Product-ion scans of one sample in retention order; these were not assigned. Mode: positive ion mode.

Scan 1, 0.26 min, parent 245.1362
245.136 = 999
243.187 = 41
243.122 = 133
173.121 = 76
172.111 = 50

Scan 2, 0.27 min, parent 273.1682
273.167 = 999
271.223 = 13
271.187 = 11
271.153 = 81
256.264 = 16
215.125 = 11
152.943 = 12

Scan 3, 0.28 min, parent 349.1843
349.185 = 999
347.257 = 33
347.222 = 29
347.188 = 47
293.136 = 26
291.121 = 32
269.137 = 101
233.078 = 26
217.081 = 50
178.053 = 52
177.050 = 639

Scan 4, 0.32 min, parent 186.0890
186.090 = 99
184.112 = 999
182.097 = 63
168.078 = 77
167.076 = 42
160.111 = 49
156.084 = 137
154.064 = 60

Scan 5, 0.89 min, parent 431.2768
431.277 = 999

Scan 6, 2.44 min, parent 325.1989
325.199 = 514
251.047 = 661
234.040 = 134
233.036 = 862
229.102 = 145
228.097 = 349
227.083 = 114
223.076 = 74
215.025 = 464
195.081 = 82
178.077 = 77
177.075 = 98
168.089 = 69
168.056 = 83
167.085 = 181
157.003 = 87
154.072 = 69
153.069 = 999
152.060 = 752

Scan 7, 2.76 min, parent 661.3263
367.251 = 90
364.077 = 117
363.075 = 434
343.223 = 211
325.199 = 52
325.158 = 58
323.142 = 115
322.244 = 179
321.240 = 999
321.140 = 71
319.228 = 52
319.188 = 64
309.207 = 163
309.168 = 71
195.095 = 53

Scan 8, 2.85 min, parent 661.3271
364.078 = 141
363.076 = 457
343.223 = 86
323.249 = 44
323.220 = 46
322.244 = 244
321.240 = 999

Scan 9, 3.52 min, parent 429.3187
429.319 = 999
413.338 = 77
370.125 = 113
369.125 = 241
339.271 = 55
261.068 = 74
215.177 = 47
211.147 = 67
189.158 = 65
163.147 = 51
161.132 = 72

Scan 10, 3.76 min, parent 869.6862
437.321 = 48
433.203 = 51
401.329 = 66
400.329 = 312
399.326 = 999
358.285 = 84
357.278 = 431
243.214 = 45
237.110 = 42
215.181 = 60
201.165 = 52
189.158 = 41
181.120 = 48
175.149 = 117

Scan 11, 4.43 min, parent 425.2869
425.290 = 999
423.306 = 135
423.263 = 47
357.243 = 45
355.210 = 60
337.203 = 48
241.111 = 78
237.109 = 68
223.095 = 52
209.079 = 48
181.086 = 81
179.071 = 47
177.089 = 46
175.148 = 54
167.143 = 47

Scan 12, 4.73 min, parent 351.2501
349.275 = 999
349.197 = 402
289.272 = 365
223.094 = 450
209.072 = 431
193.086 = 365

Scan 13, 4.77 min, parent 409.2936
409.292 = 999
407.191 = 51
351.219 = 55
349.194 = 70
339.219 = 63
284.299 = 64
266.174 = 57
251.089 = 59
250.181 = 213
221.114 = 60
209.079 = 75
206.152 = 60
178.119 = 72
163.072 = 51
150.088 = 78

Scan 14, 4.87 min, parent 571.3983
571.404 = 930
569.403 = 316
569.323 = 66
445.305 = 72
428.281 = 142
427.282 = 556
311.145 = 44
286.304 = 256
285.298 = 999
284.294 = 980
279.113 = 51
239.124 = 53
223.094 = 69
209.080 = 42
197.081 = 63
193.122 = 66
181.083 = 148
179.104 = 53

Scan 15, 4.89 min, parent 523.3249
523.327 = 999
521.380 = 65
521.311 = 140
520.392 = 57
464.307 = 192
463.301 = 412
381.302 = 79
365.267 = 103
325.203 = 62
311.297 = 99
295.155 = 73
284.294 = 99
270.142 = 48
269.136 = 415
237.110 = 67
235.135 = 73
209.080 = 59
192.069 = 54
189.161 = 51
155.064 = 71

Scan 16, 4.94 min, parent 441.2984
441.298 = 999
439.345 = 176
439.227 = 49
438.328 = 170
365.304 = 96
305.247 = 130
284.295 = 51
267.120 = 78
253.144 = 47
251.090 = 43
237.105 = 55
209.078 = 96
205.195 = 63
197.077 = 47
195.099 = 60
181.082 = 50
177.163 = 47
167.145 = 45
163.147 = 47
159.041 = 649
153.127 = 50
149.131 = 89

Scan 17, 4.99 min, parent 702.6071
377.301 = 59
365.303 = 292
363.287 = 234
361.272 = 68
359.294 = 93
339.328 = 49
325.311 = 49
285.299 = 231
284.295 = 999
283.263 = 111
265.253 = 104
149.133 = 46

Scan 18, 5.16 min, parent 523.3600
523.361 = 999
521.384 = 73
392.283 = 31
391.282 = 171
270.139 = 111
269.136 = 753
155.067 = 86

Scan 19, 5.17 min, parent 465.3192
465.320 = 999
463.341 = 258
463.230 = 27
462.368 = 20
405.221 = 21
336.227 = 23
335.221 = 149
332.292 = 31
321.236 = 22
310.207 = 83
309.205 = 492
251.161 = 74
245.228 = 24
225.043 = 21
209.115 = 45
209.080 = 22
195.101 = 54
193.082 = 22
179.105 = 20
167.143 = 20
149.133 = 32

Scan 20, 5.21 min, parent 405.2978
405.298 = 999
403.284 = 53
349.156 = 57
341.231 = 49
324.335 = 52
317.146 = 48
197.077 = 51

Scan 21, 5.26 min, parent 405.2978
405.297 = 999
403.173 = 75
349.157 = 81
163.076 = 60
155.071 = 67

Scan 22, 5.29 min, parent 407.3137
407.314 = 999
405.300 = 161
405.191 = 29
359.249 = 21
347.187 = 34
319.150 = 21
253.141 = 21
209.081 = 40
179.105 = 25
179.070 = 23
155.070 = 19

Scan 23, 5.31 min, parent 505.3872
505.387 = 999
503.416 = 25
503.371 = 47
323.255 = 127
322.242 = 99
321.240 = 511
311.295 = 61
309.203 = 33
225.146 = 55
197.079 = 37

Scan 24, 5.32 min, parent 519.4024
519.403 = 999
517.375 = 67
517.278 = 25
463.340 = 21
323.247 = 21
322.241 = 90
321.239 = 422
311.294 = 47
299.062 = 40
297.125 = 19
269.132 = 31
265.148 = 25
251.123 = 34
239.163 = 22
237.114 = 20
225.043 = 27
223.061 = 24
221.117 = 30
209.078 = 32
193.082 = 22
181.083 = 40
177.088 = 23

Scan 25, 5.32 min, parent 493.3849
493.385 = 999
491.372 = 490
324.261 = 83
323.257 = 237
323.222 = 91
321.241 = 59
309.205 = 116
307.228 = 62
281.175 = 53
271.113 = 25
251.159 = 26
251.121 = 34
251.085 = 33
211.131 = 29
211.092 = 46
210.119 = 56
209.113 = 268
205.082 = 28
197.077 = 51
193.083 = 52
181.083 = 24
163.075 = 44

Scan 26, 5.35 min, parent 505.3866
505.387 = 999
503.405 = 21
465.321 = 23
323.254 = 45
322.244 = 89
321.241 = 407
311.294 = 33
225.145 = 28

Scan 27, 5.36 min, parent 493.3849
493.386 = 999
491.366 = 120
421.291 = 19
324.259 = 69
324.221 = 32
323.256 = 311
323.219 = 192
321.237 = 31
310.208 = 26
309.205 = 214
295.184 = 40
281.173 = 35
267.155 = 40
249.214 = 20
249.110 = 25
237.147 = 31
225.109 = 18
223.094 = 21
211.131 = 38
197.075 = 30
193.121 = 21
193.081 = 23

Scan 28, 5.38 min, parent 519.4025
519.402 = 999
517.421 = 39
517.373 = 190
355.267 = 42
323.254 = 34
322.241 = 129
321.239 = 478
311.293 = 85
299.061 = 39
267.156 = 72
251.121 = 36
239.165 = 38
237.108 = 35
225.043 = 93
223.062 = 48
211.095 = 39
209.083 = 42
197.079 = 49
195.099 = 36
193.083 = 38
183.062 = 41
181.083 = 64

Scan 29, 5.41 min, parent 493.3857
493.386 = 999
491.374 = 114
325.260 = 18
324.258 = 57
323.256 = 277
321.244 = 58
295.189 = 31
282.173 = 14
281.172 = 123
271.117 = 17
267.156 = 50
249.207 = 14
247.206 = 29
239.127 = 13
223.096 = 14
221.114 = 17
211.131 = 50
211.093 = 28
207.098 = 16
197.076 = 22
181.080 = 15
151.148 = 14

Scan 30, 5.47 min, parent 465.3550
465.355 = 999
463.339 = 100
313.307 = 29
312.300 = 150
311.297 = 64
300.060 = 28
299.062 = 25
295.221 = 24
253.181 = 32
245.231 = 24
211.160 = 27
211.006 = 25
205.122 = 25
197.116 = 29
196.991 = 24
181.083 = 32
179.067 = 40
163.152 = 28
153.129 = 32
149.134 = 78

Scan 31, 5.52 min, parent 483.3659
483.366 = 999
481.373 = 111
481.264 = 56
481.229 = 40
480.364 = 62
480.332 = 41
307.155 = 40
279.115 = 38
265.250 = 53
265.101 = 47
251.119 = 65
223.097 = 60
209.076 = 88
185.153 = 67
181.157 = 80
179.179 = 40
179.070 = 37
167.145 = 128
165.051 = 48
163.146 = 65
151.145 = 64
149.131 = 200

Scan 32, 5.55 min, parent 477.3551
477.355 = 999
475.376 = 102
475.346 = 86
474.343 = 51
437.322 = 62
435.314 = 42
391.208 = 46
359.293 = 42
339.348 = 77
338.343 = 160
321.241 = 142
211.095 = 67
209.078 = 55
197.077 = 48
181.083 = 45
163.144 = 38
155.067 = 44

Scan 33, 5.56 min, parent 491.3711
491.370 = 999
489.459 = 22
489.367 = 60
489.279 = 22
488.452 = 27
488.372 = 27
449.320 = 29
345.274 = 21
322.242 = 45
321.238 = 97
275.164 = 22
247.206 = 22
245.230 = 60
235.095 = 24
195.096 = 35
193.084 = 23
182.072 = 21
177.161 = 46
165.049 = 23
147.115 = 28

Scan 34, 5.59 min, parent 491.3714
491.371 = 999
489.388 = 33
489.345 = 56
488.374 = 45
449.328 = 39
431.282 = 23
377.274 = 22
345.278 = 19
322.236 = 21
321.241 = 77
281.136 = 22
279.197 = 19
277.141 = 19
245.222 = 29
223.092 = 20
209.076 = 32
207.099 = 23
197.079 = 47
181.085 = 28
169.047 = 26
149.131 = 21
147.119 = 29

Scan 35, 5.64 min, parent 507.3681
505.386 = 747
505.352 = 796
505.227 = 114
468.245 = 146
391.279 = 106
324.257 = 222
323.258 = 999
323.224 = 416
321.241 = 108
310.203 = 90
309.201 = 406
295.189 = 171
280.257 = 96
267.155 = 79
251.162 = 83
251.126 = 137
225.145 = 165
195.177 = 88
193.080 = 81
183.101 = 97
177.095 = 129
165.086 = 78

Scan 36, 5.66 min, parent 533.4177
533.417 = 999
531.388 = 584
495.304 = 54
491.337 = 67
473.325 = 77
417.254 = 58
405.296 = 103
361.196 = 64
325.165 = 54
322.246 = 108
321.239 = 306
309.172 = 52
269.135 = 99
267.124 = 56
255.118 = 79
251.158 = 64
211.095 = 107
197.077 = 64
193.083 = 48

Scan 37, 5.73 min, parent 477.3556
477.355 = 999
475.371 = 30
475.342 = 22
474.361 = 20
437.321 = 22
436.311 = 31
435.309 = 40
363.198 = 28
339.347 = 65
338.341 = 124
331.263 = 16
321.127 = 12
306.135 = 18
285.287 = 14
268.265 = 28
255.116 = 19
249.070 = 14
211.090 = 15
197.078 = 16
193.082 = 18
181.082 = 18
169.047 = 16

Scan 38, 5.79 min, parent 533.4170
533.418 = 999
531.387 = 274
531.296 = 34
487.377 = 26
405.300 = 54
391.284 = 36
323.256 = 68
322.240 = 86
321.240 = 393
271.120 = 31
269.135 = 27
265.141 = 29
255.120 = 34
253.176 = 48
253.143 = 32
237.109 = 26
235.093 = 32
211.094 = 76
197.078 = 54
195.101 = 27
181.084 = 47
153.053 = 28

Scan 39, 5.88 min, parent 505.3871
505.385 = 999
503.455 = 250
503.370 = 179
503.296 = 67
502.378 = 121
445.358 = 36
387.251 = 43
375.307 = 35
345.272 = 47
321.239 = 78
251.126 = 46
193.080 = 42
183.103 = 42
183.062 = 34

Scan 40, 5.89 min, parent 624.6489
623.032 = 66
622.029 = 323
313.330 = 214
312.327 = 999

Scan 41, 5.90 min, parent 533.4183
533.418 = 999
531.440 = 20
531.388 = 77
323.258 = 24
322.245 = 107
321.240 = 473

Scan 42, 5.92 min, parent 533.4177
533.418 = 999
531.393 = 230
323.252 = 42
322.244 = 86
321.240 = 509
281.173 = 24

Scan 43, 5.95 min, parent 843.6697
465.354 = 41
449.359 = 83
448.349 = 257
447.345 = 999
443.309 = 83
422.336 = 80
421.329 = 412

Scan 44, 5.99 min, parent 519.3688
519.367 = 999
517.459 = 11
517.382 = 164
503.445 = 20
463.258 = 11
406.305 = 52
405.297 = 206
345.273 = 34
322.244 = 11
321.240 = 78
299.059 = 12
267.158 = 73
257.042 = 19
253.145 = 13
252.131 = 14
251.124 = 141
239.159 = 17
197.121 = 12
197.080 = 14
195.099 = 55
181.086 = 19
149.131 = 10

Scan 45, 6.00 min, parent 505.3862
505.386 = 999
503.453 = 29
503.368 = 109
503.295 = 25
503.256 = 28
502.381 = 42
465.351 = 46
463.342 = 55
363.243 = 30
359.314 = 102
358.311 = 195
345.273 = 85
341.280 = 29
321.242 = 42
251.163 = 55
236.062 = 37
211.128 = 29
211.093 = 35
197.112 = 27
184.106 = 40
183.099 = 209
149.132 = 27

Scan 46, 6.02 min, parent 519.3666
519.372 = 999
517.381 = 588
479.334 = 31
477.354 = 29
407.311 = 42
406.304 = 42
405.301 = 193
345.275 = 34
321.239 = 156
268.159 = 37
267.157 = 393
257.044 = 25
253.142 = 97
251.126 = 136
239.165 = 24
209.113 = 46
205.082 = 27
197.115 = 27
195.099 = 201
151.148 = 26

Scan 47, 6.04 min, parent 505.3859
505.387 = 999
503.383 = 110
503.278 = 37
502.379 = 89
465.340 = 77
463.342 = 78
393.302 = 52
322.241 = 66
321.239 = 199
309.206 = 39
299.194 = 56
282.281 = 35
277.144 = 40
263.239 = 49
215.103 = 41
209.079 = 52
197.114 = 45
197.077 = 57
183.099 = 74
181.081 = 60
167.084 = 118

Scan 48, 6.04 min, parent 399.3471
397.152 = 45
309.279 = 76
301.060 = 142
300.066 = 303
299.315 = 68
299.062 = 999
298.313 = 68
285.278 = 102
285.021 = 62
284.032 = 96
283.031 = 219
282.050 = 128
281.053 = 202
265.020 = 75
209.080 = 123
207.100 = 48
181.084 = 74
165.091 = 49
153.127 = 44
147.115 = 47

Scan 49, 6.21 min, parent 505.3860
505.386 = 999
503.402 = 27
503.364 = 41
502.395 = 17
502.366 = 19
465.352 = 33
464.340 = 14
463.343 = 53
377.272 = 16
363.251 = 16
347.291 = 24
307.148 = 16
293.210 = 15
277.141 = 19
249.115 = 21
245.224 = 30
235.127 = 16
197.079 = 26
183.097 = 28
181.083 = 15
165.090 = 16
161.131 = 15

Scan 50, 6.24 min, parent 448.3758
448.377 = 999
446.382 = 38
368.381 = 42
349.197 = 39
324.328 = 225
277.140 = 38
235.134 = 37
209.080 = 44
179.075 = 46
164.105 = 88

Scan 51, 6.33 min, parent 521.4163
521.415 = 999
519.401 = 657
518.376 = 55
479.342 = 47
391.276 = 44
321.241 = 85
265.142 = 27
197.114 = 30
195.099 = 235

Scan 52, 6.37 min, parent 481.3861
481.388 = 999
479.368 = 251
479.213 = 85
313.212 = 103
295.148 = 66
279.121 = 73
267.121 = 78
249.145 = 84
237.223 = 62
237.112 = 80
235.130 = 82
226.217 = 303
212.200 = 323
209.079 = 90
195.100 = 105
181.083 = 98
177.164 = 136
177.089 = 94
165.053 = 83
163.149 = 159
151.036 = 82
149.131 = 163

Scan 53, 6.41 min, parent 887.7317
463.365 = 48
462.364 = 274
461.361 = 999
450.364 = 141
449.361 = 464

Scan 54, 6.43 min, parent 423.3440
423.344 = 999
421.330 = 112
421.206 = 45
363.179 = 18
307.152 = 19
295.151 = 25
293.135 = 33
267.119 = 36
265.106 = 18
237.108 = 65
235.098 = 23
221.115 = 17
209.079 = 26
207.101 = 23
195.100 = 20
193.084 = 28
181.084 = 23
179.106 = 27
179.069 = 19
177.089 = 16
160.133 = 212
158.151 = 21

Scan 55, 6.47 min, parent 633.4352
633.435 = 999
631.475 = 76
520.373 = 51
519.368 = 321
406.297 = 45
405.298 = 161
399.327 = 51
366.373 = 32
366.199 = 53
365.194 = 167
357.283 = 34
355.265 = 37
339.275 = 29
327.149 = 32
323.277 = 41
319.199 = 30
255.126 = 27
252.125 = 44
251.126 = 289
237.220 = 45
209.078 = 30
181.078 = 27

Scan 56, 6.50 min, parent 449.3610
449.365 = 999
447.346 = 397
447.266 = 27
447.206 = 42
407.311 = 39
391.208 = 29
361.027 = 34
279.123 = 25
223.096 = 43
216.201 = 29
209.080 = 36
202.180 = 64
198.185 = 290
187.032 = 25
184.169 = 244
167.057 = 27
165.086 = 34
164.104 = 227
163.072 = 34
149.046 = 40
149.023 = 61
147.066 = 38

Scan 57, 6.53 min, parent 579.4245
579.423 = 999
577.444 = 135
577.391 = 57
577.339 = 30
577.292 = 25
576.470 = 129
576.412 = 104
545.406 = 25
448.346 = 108
447.345 = 274
282.281 = 24
270.140 = 72
269.136 = 452
263.237 = 51
245.224 = 28
237.219 = 34
223.092 = 24
219.208 = 44
209.078 = 26
181.159 = 26
161.132 = 29
155.067 = 52

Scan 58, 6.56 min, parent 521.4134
521.414 = 999
519.401 = 175
518.383 = 34
480.370 = 19
479.372 = 64
392.287 = 52
391.282 = 205
378.271 = 22
377.263 = 27
347.290 = 19
326.314 = 26
325.312 = 31
323.221 = 18
310.207 = 19
309.204 = 106
299.063 = 22
225.146 = 16
225.041 = 33
223.064 = 15
197.114 = 43
183.098 = 19
149.131 = 19

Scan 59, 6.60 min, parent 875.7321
873.612 = 47
536.399 = 76
535.396 = 119
450.362 = 291
449.361 = 999
448.348 = 58
447.343 = 126
367.174 = 106
366.371 = 92
365.158 = 65

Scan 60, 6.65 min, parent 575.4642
575.464 = 999
573.450 = 38
325.305 = 22
323.224 = 16
322.244 = 57
321.240 = 376
309.200 = 21
251.127 = 16

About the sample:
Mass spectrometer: maXis
This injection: method: LC-MS/MS, maXis Q-ToF, positive mode; run type: standard; material: synthetic acyl ester mixture with fatty acid C18:0
Title: Synthetic mixtures of acyl esters
